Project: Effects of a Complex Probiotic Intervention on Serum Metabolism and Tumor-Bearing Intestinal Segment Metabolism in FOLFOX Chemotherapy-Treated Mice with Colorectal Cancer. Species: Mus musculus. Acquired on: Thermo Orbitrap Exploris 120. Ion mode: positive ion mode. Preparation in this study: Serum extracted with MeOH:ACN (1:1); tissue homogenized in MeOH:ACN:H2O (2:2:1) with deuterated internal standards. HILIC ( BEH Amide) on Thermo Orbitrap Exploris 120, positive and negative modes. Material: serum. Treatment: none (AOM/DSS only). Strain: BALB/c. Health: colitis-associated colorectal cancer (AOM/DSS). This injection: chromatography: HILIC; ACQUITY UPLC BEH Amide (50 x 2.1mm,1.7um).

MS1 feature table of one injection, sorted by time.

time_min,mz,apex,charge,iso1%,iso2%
2.71,213.063,3.0e5,-,-,-
2.71,116.107,2.4e5,-,-,-
2.71,152.079,1.7e5,-,-,-
2.71,85.076,1.4e5,-,-,-
2.71,159.113,9.2e4,-,-,-
2.71,349.166,8.5e4,-,-,-
2.71,212.079,6.9e4,-,-,-
2.71,143.081,6.1e4,-,-,-
2.71,144.033,6.1e4,-,-,-
2.71,122.071,5.3e4,-,-,-
2.71,100.039,5.3e4,-,-,-
2.73,165.051,1.0e6,-,-,-
2.73,108.056,6.6e5,-,-,-
2.73,223.108,3.5e5,-,-,-
2.73,230.070,3.5e5,-,-,-
2.73,199.999,3.1e5,-,-,-
2.73,214.092,2.3e5,-,-,-
2.73,223.084,2.1e5,-,-,-
2.73,342.170,1.8e5,-,-,-
2.73,276.048,1.3e5,-,-,-
2.73,131.081,1.2e5,-,-,-
2.73,271.096,1.1e5,-,-,-
2.73,260.053,1.0e5,-,-,-
2.73,252.052,1.0e5,-,-,-
2.73,252.102,1.0e5,-,-,-
2.73,288.180,9.5e4,-,-,-
2.73,236.074,8.4e4,-,-,-
2.73,337.142,7.7e4,-,-,-
2.73,393.239,7.5e4,-,-,-
2.73,176.066,7.4e4,-,-,-
2.73,87.093,6.5e4,-,-,-
2.73,288.253,5.7e4,-,-,-
2.73,566.345,5.6e4,-,-,-
2.73,319.116,5.6e4,-,-,-
2.73,148.039,5.0e4,-,-,-
2.74,140.002,2.3e6,1,5,-
2.74,181.028,1.0e6,-,-,-
2.74,158.012,6.4e5,-,-,-
2.74,199.001,5.5e5,-,-,-
2.74,152.071,4.7e5,-,-,-
2.74,274.274,3.1e5,-,-,-
2.74,124.024,2.5e5,-,-,-
2.74,394.114,2.2e5,-,-,-
2.74,200.997,2.1e5,-,-,-
2.74,97.040,1.7e5,-,-,-
2.74,163.050,1.4e5,-,-,-
2.74,166.051,1.1e5,-,-,-
2.74,175.985,1.1e5,-,-,-
2.74,192.113,1.0e5,-,-,-
2.74,169.076,8.9e4,-,-,-
2.74,99.055,8.5e4,-,-,-
2.74,225.207,8.0e4,-,-,-
2.74,186.112,7.4e4,-,-,-
2.74,80.049,7.3e4,-,-,-
2.74,192.089,6.5e4,-,-,-
2.74,172.097,5.6e4,-,-,-
2.75,150.112,5.3e5,-,-,-
2.75,83.060,5.0e5,-,-,-
2.75,142.035,4.6e5,-,-,-
2.75,98.975,4.3e5,-,-,-
2.75,365.047,3.8e5,-,-,-
2.75,411.049,3.3e5,-,-,-
2.75,533.151,3.0e5,-,-,-
2.75,427.024,2.7e5,-,-,-
2.75,97.076,2.1e5,-,-,-
2.75,175.086,1.9e5,-,-,-
2.75,158.972,1.9e5,-,-,-
2.75,323.000,1.5e5,-,-,-
2.75,212.074,1.5e5,-,-,-
2.75,128.082,1.4e5,-,-,-
2.75,293.063,1.3e5,-,-,-
2.75,116.986,1.2e5,-,-,-
2.75,243.984,1.2e5,-,-,-
2.75,228.010,8.1e4,-,-,-
2.75,155.129,7.9e4,-,-,-
2.75,487.034,7.9e4,-,-,-
2.75,137.107,6.7e4,-,-,-
2.75,607.078,6.6e4,-,-,-
2.75,126.022,5.7e4,-,-,-
2.75,247.137,5.0e4,-,-,-
2.75,219.174,4.6e4,-,-,-
2.76,130.086,2.2e6,1,7,13
2.76,191.081,2.2e6,1,9,-
2.76,72.081,1.5e6,1,4,-
2.76,276.180,1.2e6,-,-,-
2.76,161.071,9.2e5,-,-,-
2.76,191.105,8.1e5,-,-,-
2.76,70.065,8.0e5,-,-,-
2.76,89.071,5.9e5,-,-,-
2.76,113.071,4.8e5,-,-,-
2.76,277.089,4.0e5,-,-,-
2.76,221.042,3.7e5,-,-,-
2.76,349.073,3.6e5,-,-,-
2.76,176.071,3.3e5,-,-,-
2.76,174.079,3.2e5,-,-,-
2.76,231.134,3.0e5,-,-,-
2.76,165.066,3.0e5,-,-,-
2.76,110.071,2.8e5,-,-,-
2.76,260.074,2.8e5,-,-,-
2.76,517.174,2.7e5,1,29,-
2.76,98.071,2.5e5,-,-,-
2.76,193.097,2.3e5,-,-,-
2.76,86.060,2.1e5,-,-,-
2.76,172.063,2.1e5,-,-,-
2.76,112.062,1.8e5,-,-,-
2.76,162.055,1.7e5,-,-,-
2.76,146.081,1.4e5,-,-,-
2.76,145.076,1.3e5,-,-,-
2.76,150.064,1.1e5,-,-,-
2.76,144.113,1.0e5,-,-,-
2.76,126.066,9.9e4,-,-,-
2.76,170.129,9.8e4,-,-,-
2.76,206.093,9.5e4,-,-,-
2.76,189.135,9.5e4,-,-,-
2.76,260.176,7.4e4,-,-,-
2.76,238.191,6.7e4,-,-,-
2.76,261.040,6.7e4,-,-,-
2.76,138.077,6.2e4,-,-,-
2.76,126.102,5.4e4,-,-,-
2.76,145.097,5.0e4,-,-,-
2.77,220.108,2.4e6,1,12,-
2.77,180.049,1.7e6,-,-,-
2.77,196.023,1.2e6,-,-,-
2.77,246.095,1.1e6,-,-,-
2.77,253.116,1.1e6,-,-,-
2.77,408.079,7.4e5,-,-,-
2.77,203.081,6.9e5,1,13,-
2.77,233.063,5.9e5,-,-,-
2.77,359.125,5.6e5,-,-,-
2.77,262.069,2.4e5,-,-,-
2.77,237.098,2.4e5,-,-,-
2.77,150.078,2.2e5,-,-,-
2.77,112.087,1.9e5,-,-,-
2.77,302.063,1.5e5,-,-,-
2.77,245.067,1.5e5,-,-,-
2.77,136.062,1.4e5,-,-,-
2.77,266.173,1.3e5,-,-,-
2.77,379.064,1.2e5,-,-,-
2.77,304.061,1.0e5,-,-,-
2.77,346.072,8.9e4,-,-,-
2.77,287.093,8.5e4,-,-,-
2.77,249.037,8.3e4,-,-,-
2.77,75.055,8.2e4,-,-,-
2.77,252.157,8.2e4,-,-,-
2.77,265.116,8.0e4,-,-,-
2.77,183.088,6.6e4,-,-,-
2.77,172.087,6.5e4,-,-,-
2.77,166.098,6.4e4,-,-,-
2.77,250.178,6.4e4,-,-,-
2.77,124.050,6.3e4,-,-,-
2.78,390.106,1.6e6,-,-,-
2.78,239.100,7.0e5,-,-,-
2.78,206.102,5.7e5,-,-,-
2.78,430.316,5.6e5,-,-,-
2.78,402.057,5.2e5,-,-,-
2.78,156.042,2.9e5,-,-,-
2.78,363.090,2.6e5,-,-,-
2.78,286.090,2.4e5,-,-,-
2.78,288.087,2.0e5,-,-,-
2.78,114.055,1.9e5,-,-,-
2.78,265.592,1.2e5,-,-,-
2.78,139.061,1.2e5,-,-,-
2.78,289.072,9.4e4,-,-,-
2.78,176.983,8.9e4,-,-,-
2.78,315.087,8.9e4,-,-,-
2.78,457.162,8.8e4,-,-,-
2.78,284.029,8.2e4,-,-,-
2.78,144.138,7.2e4,-,-,-
2.79,566.143,2.2e6,1,32,17
2.79,224.113,2.2e6,1,8,-
2.79,176.011,2.1e6,-,-,-
2.79,188.071,1.5e6,-,-,-
2.79,279.039,1.5e6,1,20,-
2.79,281.071,9.3e5,2,21,-
2.79,492.089,5.0e5,-,-,-
2.79,85.028,4.0e5,-,-,-
2.79,115.061,3.7e5,-,-,-
2.79,381.595,3.6e5,-,-,-
2.79,600.093,3.5e5,-,-,-
2.79,601.092,2.9e5,1,58,-
2.79,209.049,2.8e5,-,-,-
2.79,98.035,2.8e5,-,-,-
2.79,267.095,2.7e5,-,-,-
2.79,116.047,2.5e5,-,-,-
2.79,422.057,2.4e5,-,-,-
2.79,383.103,2.4e5,-,-,-
2.79,393.106,2.1e5,-,-,-
2.79,184.046,2.0e5,-,-,-
2.79,438.034,1.6e5,-,-,-
2.79,309.050,1.6e5,-,-,-
2.79,364.177,1.6e5,-,-,-
2.79,421.028,1.5e5,-,-,-
2.79,284.046,1.5e5,-,-,-
2.79,342.035,1.5e5,-,-,-
2.79,432.067,1.3e5,-,-,-
2.79,107.049,1.3e5,-,-,-
2.79,477.213,1.3e5,-,-,-
2.79,201.052,1.1e5,-,-,-
2.79,604.090,1.1e5,-,-,-
2.79,265.076,1.0e5,-,-,-
2.79,161.029,9.5e4,-,-,-
2.79,288.156,9.4e4,-,-,-
2.79,187.048,8.7e4,-,-,-
2.79,350.075,8.0e4,-,-,-
2.79,211.029,7.8e4,-,-,-
2.79,347.150,7.2e4,-,-,-
2.80,435.058,2.8e6,1,16,29
2.80,282.087,2.6e6,2,27,-
2.80,220.557,1.7e6,-,-,-
2.80,383.116,1.7e6,1,14,-
2.80,419.080,1.5e6,1,27,44
2.80,446.099,1.4e6,1,25,14
2.80,323.040,1.4e6,1,10,-
2.80,384.101,1.3e6,2,25,-
2.80,263.061,1.2e6,1,19,15
2.80,266.036,1.2e6,1,15,12
2.80,380.108,9.2e5,2,27,-
2.80,278.574,8.6e5,2,23,-
2.80,291.564,8.4e5,-,-,-
2.80,192.055,7.7e5,2,23,-
2.80,191.039,7.7e5,-,-,-
2.80,244.058,7.6e5,-,-,-
2.80,294.069,7.3e5,2,26,-
2.80,122.081,6.9e5,-,-,-
2.80,348.078,5.4e5,-,-,-
2.80,587.131,5.1e5,1,20,-
2.80,283.086,5.0e5,-,-,-
2.80,528.141,4.6e5,1,31,18
2.80,399.080,4.4e5,-,-,-
2.80,175.955,4.2e5,-,-,-
2.80,244.079,4.1e5,-,-,-
2.80,459.102,3.9e5,-,-,-
2.80,292.073,3.5e5,-,-,-
2.80,307.062,3.3e5,-,-,-
2.80,386.146,3.2e5,-,-,-
2.80,212.569,3.1e5,-,-,-
2.80,300.024,3.1e5,-,-,-
2.80,236.069,3.0e5,-,-,-
2.80,301.061,2.9e5,-,-,-
2.80,383.602,2.8e5,-,-,-
2.80,239.017,2.8e5,-,-,-
2.80,400.569,2.7e5,-,-,-
2.80,158.996,2.7e5,-,-,-
2.80,143.019,2.5e5,-,-,-
2.80,273.082,2.5e5,-,-,-
2.80,323.082,2.4e5,-,-,-
2.80,182.034,2.4e5,-,-,-
2.80,293.571,2.1e5,-,-,-
2.80,544.118,2.1e5,-,-,-
2.80,174.055,2.0e5,-,-,-
2.80,211.552,2.0e5,-,-,-
2.80,296.021,2.0e5,-,-,-
2.80,615.122,1.9e5,-,-,-
2.80,312.079,1.8e5,-,-,-
2.80,571.152,1.7e5,-,-,-
2.80,183.050,1.6e5,-,-,-
2.80,376.113,1.6e5,-,-,-
2.80,293.072,1.5e5,-,-,-
2.80,439.073,1.5e5,-,-,-
2.80,241.014,1.4e5,-,-,-
2.80,177.952,1.4e5,-,-,-
2.80,472.115,1.4e5,-,-,-
2.80,142.977,1.3e5,-,-,-
2.80,586.136,1.3e5,-,-,-
2.80,370.041,1.2e5,-,-,-
2.80,116.082,1.2e5,-,-,-
2.80,342.063,1.2e5,-,-,-
2.80,247.060,1.1e5,-,-,-
2.80,187.079,1.1e5,-,-,-
2.80,385.150,8.9e4,-,-,-
2.80,139.988,8.3e4,-,-,-
2.80,216.134,8.2e4,-,-,-
2.80,412.054,7.1e4,-,-,-
2.80,183.077,5.5e4,-,-,-
2.82,282.013,2.5e6,1,7,-
2.82,151.039,5.3e5,-,-,-
2.82,245.150,3.6e5,-,-,-
2.82,364.055,3.4e5,-,-,-
2.82,184.003,2.8e5,-,-,-
2.82,292.051,2.5e5,-,-,-
2.82,339.060,1.7e5,-,-,-
2.82,154.026,1.7e5,-,-,-
2.82,139.531,1.5e5,-,-,-
2.82,254.994,1.4e5,-,-,-
2.82,168.026,1.3e5,-,-,-
2.82,409.112,9.7e4,-,-,-
2.82,403.106,9.0e4,-,-,-
2.82,291.033,8.8e4,-,-,-
2.82,160.987,8.0e4,-,-,-
2.82,175.560,7.5e4,-,-,-
2.83,278.077,5.7e5,-,-,-
2.83,259.115,5.7e5,-,-,-
2.83,552.330,4.5e5,-,-,-
2.83,256.095,3.6e5,-,-,-
2.83,286.107,2.6e5,-,-,-
2.83,294.051,2.1e5,-,-,-
2.83,212.114,2.0e5,-,-,-
2.83,184.074,1.8e5,-,-,-
2.83,130.526,1.6e5,-,-,-
2.83,330.098,1.2e5,-,-,-
2.83,177.007,5.9e4,-,-,-
2.84,549.803,2.0e6,2,57,-
2.84,328.055,1.9e6,-,-,-
2.84,262.552,1.6e6,-,-,-
2.84,524.096,1.2e6,-,-,-
2.84,541.815,9.2e5,2,70,-
2.84,530.830,7.3e5,2,55,-
2.84,277.089,6.8e5,-,-,-
2.84,111.017,3.5e5,-,-,-
2.84,103.087,2.4e5,-,-,-
2.84,117.102,2.2e5,-,-,-
2.84,386.124,2.0e5,-,-,-
2.84,319.103,1.3e5,-,-,-
2.84,360.127,9.3e4,-,-,-
2.84,318.059,9.3e4,-,-,-
2.84,197.140,8.5e4,-,-,-
2.84,191.139,7.7e4,-,-,-
2.85,104.053,2.0e6,1,5,-
2.85,148.097,1.3e6,-,-,-
2.85,102.055,2.9e5,-,-,-
2.85,102.037,2.7e5,-,-,-
2.85,202.069,2.0e5,-,-,-
2.85,151.058,1.7e5,-,-,-
2.86,175.119,2.8e6,1,6,-
2.86,221.092,1.1e6,1,12,-
2.86,133.097,1.0e6,-,-,-
2.86,116.071,9.5e5,-,-,-
2.86,246.134,9.4e5,-,-,-
2.86,239.100,7.6e5,-,-,-
2.86,120.048,7.3e5,-,-,-
2.86,115.087,3.1e5,-,-,-
2.86,249.085,2.3e5,-,-,-
2.86,161.128,2.0e5,-,-,-
2.86,129.102,1.8e5,-,-,-
2.86,84.044,1.6e5,-,-,-
2.86,297.121,1.5e5,-,-,-
2.86,170.092,7.7e4,-,-,-
2.87,523.049,2.4e6,-,-,-
2.87,163.978,1.8e6,-,-,-
2.87,398.033,1.6e6,-,-,-
2.87,376.051,1.2e6,-,-,-
2.87,108.011,1.1e6,-,-,-
2.87,648.061,7.9e5,1,33,-
2.87,156.077,6.8e5,-,-,-
2.87,585.555,5.8e5,1,55,-
2.87,84.081,5.7e5,-,-,-
2.87,127.021,5.1e5,-,-,-
2.87,753.092,4.8e5,-,-,-
2.87,525.045,4.5e5,-,-,-
2.87,101.071,3.4e5,-,-,-
2.87,218.092,3.1e5,-,-,-
2.87,895.084,3.1e5,-,-,-
2.87,273.018,2.4e5,-,-,-
2.87,237.087,2.1e5,-,-,-
2.87,147.077,2.0e5,-,-,-
2.87,236.103,2.0e5,-,-,-
2.87,594.536,1.9e5,-,-,-
2.87,586.054,1.9e5,-,-,-
2.87,541.015,1.8e5,-,-,-
2.87,719.051,1.1e5,-,-,-
2.87,183.113,9.1e4,-,-,-
2.88,773.077,2.6e6,1,21,31
2.88,143.118,1.7e6,-,-,-
2.88,751.095,1.5e6,-,-,-
2.88,876.110,1.0e6,-,-,-
2.88,645.055,7.0e5,1,63,19
2.88,770.069,4.4e5,-,-,-
2.88,699.576,4.3e5,2,45,-
2.88,1023.104,4.1e5,1,63,40
2.88,832.577,4.0e5,1,64,-
2.88,771.068,3.9e5,-,-,-
2.88,144.982,3.7e5,-,-,-
2.88,249.098,3.4e5,-,-,-
2.88,896.083,3.3e5,1,52,73
2.88,150.000,2.6e5,-,-,-
2.88,762.082,2.5e5,2,57,-
2.88,127.019,2.5e5,-,-,-
2.88,710.567,2.4e5,-,-,-
2.88,145.097,2.3e5,-,-,-
2.88,763.082,2.3e5,-,-,-
2.88,781.061,2.2e5,2,47,-
2.88,1021.095,2.2e5,-,-,-
2.88,824.591,2.2e5,-,-,-
2.88,958.589,2.2e5,-,-,-
2.88,825.590,2.1e5,-,-,-
2.88,957.591,2.1e5,-,-,-
2.88,219.076,1.9e5,-,-,-
2.88,782.059,1.7e5,-,-,-
2.88,190.082,1.7e5,-,-,-
2.88,843.568,1.5e5,-,-,-
2.88,234.087,1.5e5,-,-,-
2.88,906.075,1.4e5,-,-,-
2.88,127.123,1.4e5,-,-,-
2.88,235.071,1.2e5,-,-,-
2.88,777.067,1.1e5,-,-,-
2.88,112.050,1.1e5,-,-,-
2.89,157.097,2.7e6,-,-,-
2.89,582.547,1.1e6,2,36,-
2.89,520.039,7.7e5,1,46,-
2.89,574.559,6.5e5,2,40,-
